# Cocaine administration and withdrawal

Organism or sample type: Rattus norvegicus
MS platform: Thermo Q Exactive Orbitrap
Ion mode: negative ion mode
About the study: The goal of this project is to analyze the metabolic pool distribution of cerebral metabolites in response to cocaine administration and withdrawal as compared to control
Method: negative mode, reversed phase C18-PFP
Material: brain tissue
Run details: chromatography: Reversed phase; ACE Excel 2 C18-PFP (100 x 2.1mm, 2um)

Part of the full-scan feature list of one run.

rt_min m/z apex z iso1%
6.04 944.4 9.8e3 - -
6.04 963.7 9.8e3 - -
6.04 785.7 8.7e3 - -
6.04 744.0 7.5e3 - -
6.04 763.0 6.6e3 - -
6.05 903.3 3.2e4 - -
6.05 821.5 2.5e4 - -
6.05 758.7 1.8e4 - -
6.05 665.7 1.7e4 1 51
6.05 924.3 1.6e4 - -
6.05 964.6 1.5e4 - -
6.05 812.6 1.5e4 - -
6.05 953.7 1.1e4 - -
6.05 620.0 1.0e4 - -
6.05 213.2 1.0e4 - -
6.05 906.5 9.8e3 - -
6.05 746.4 7.2e3 - -
6.05 431.4 7.1e3 - -
6.06 329.4 3.5e4 - -
6.06 690.8 2.2e4 - -
6.06 855.0 1.6e4 - -
6.06 838.7 1.1e4 - -
6.06 745.1 1.1e4 - -
6.06 343.4 1.1e4 - -
6.06 406.7 9.2e3 - -
6.06 976.0 9.1e3 - -
6.06 434.7 7.8e3 - -
6.06 243.1 5.6e3 - -
6.07 980.0 2.4e4 - -
6.07 896.4 2.3e4 1 83
6.07 843.8 1.4e4 - -
6.07 882.6 1.2e4 - -
6.07 989.8 1.0e4 - -
6.07 982.0 9.8e3 - -
6.07 920.2 9.8e3 - -
6.07 251.0 6.1e3 - -
6.08 691.7 2.1e4 - -
6.08 773.7 1.6e4 - -
6.08 851.5 1.5e4 - -
6.08 307.4 1.4e4 - -
